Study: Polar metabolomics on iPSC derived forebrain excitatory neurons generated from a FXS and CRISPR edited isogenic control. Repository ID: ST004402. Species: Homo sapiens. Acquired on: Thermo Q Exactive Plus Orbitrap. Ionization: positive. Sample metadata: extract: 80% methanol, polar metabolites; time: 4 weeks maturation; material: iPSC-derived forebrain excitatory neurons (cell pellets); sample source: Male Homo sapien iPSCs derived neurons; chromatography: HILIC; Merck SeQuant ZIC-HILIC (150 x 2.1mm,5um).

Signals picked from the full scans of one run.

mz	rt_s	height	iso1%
175.090	429	4.1e4	-
164.067	431	2.3e5	-
118.090	431	9.4e4	-
155.118	431	8.2e4	-
122.006	431	6.9e4	-
150.077	431	6.9e4	-
115.964	431	6.2e4	-
96.958	431	5.5e4	-
152.107	431	4.5e4	-
165.077	431	4.2e4	-
164.128	431	3.8e4	-
98.072	432	3.9e5	-
225.131	432	3.2e5	-
237.196	432	7.7e4	-
154.097	432	7.4e4	-
154.053	432	6.3e4	-
162.929	432	5.2e4	-
120.972	432	5.1e4	-
82.066	432	4.8e4	-
146.134	432	4.2e4	-
122.060	432	4.0e4	-
254.175	432	3.8e4	-
102.128	434	3.5e5	-
222.112	434	1.3e5	-
118.091	434	1.2e5	-
141.051	434	1.1e5	-
87.092	434	1.0e5	-
147.123	434	9.6e4	-
170.065	434	7.6e4	-
162.130	434	7.4e4	-
405.199	434	7.1e4	-
158.118	434	5.9e4	-
112.076	434	5.2e4	-
180.044	434	4.9e4	-
197.129	434	4.7e4	-
166.064	434	4.3e4	-
139.098	434	4.3e4	-
291.068	434	3.8e4	-
142.098	434	3.5e4	-
232.118	434	3.2e4	-
100.112	435	4.4e5	-
146.124	435	2.3e5	-
146.980	435	2.0e5	-
156.991	435	2.0e5	-
74.061	435	1.7e5	-
89.108	435	1.1e5	-
158.986	435	1.0e5	-
144.927	435	9.8e4	-
157.988	435	9.3e4	-
234.185	435	8.8e4	-
212.033	435	8.1e4	-
106.053	435	6.2e4	-
136.950	435	6.0e4	-
156.102	435	5.3e4	-
164.930	435	5.1e4	-
191.093	435	4.5e4	-
131.120	435	4.3e4	-
185.092	435	4.2e4	-
105.070	435	4.0e4	-
112.112	435	3.9e4	-
188.071	435	3.9e4	-
183.113	435	3.7e4	-
109.101	435	3.7e4	-
187.144	435	3.5e4	-
128.144	435	3.4e4	-
97.992	437	3.0e5	-
102.092	437	2.3e5	-
136.087	437	1.3e5	-
118.082	437	9.5e4	-
202.921	437	9.3e4	-
103.039	437	8.8e4	-
163.098	437	8.3e4	-
263.196	437	7.0e4	-
148.087	437	6.2e4	-
234.918	437	5.1e4	-
167.118	437	4.8e4	-
166.046	437	4.7e4	-
206.067	437	4.6e4	-
173.129	437	4.3e4	-
157.028	437	4.0e4	-
180.113	437	4.0e4	-
252.025	437	3.8e4	-
193.122	437	3.6e4	-
197.008	437	3.5e4	-
173.092	438	2.1e5	-
163.110	438	2.1e5	-
125.038	438	1.1e5	-
137.984	438	9.7e4	-
118.083	438	9.6e4	-
186.944	438	8.5e4	-
133.101	438	5.4e4	-
171.145	438	4.7e4	-
160.133	438	3.8e4	-
168.113	438	3.5e4	-
180.129	438	3.5e4	-
182.190	438	2.9e4	-
162.046	439	5.6e4	-
228.196	439	4.1e4	-
147.055	439	3.7e4	-
84.056	439	3.4e4	-
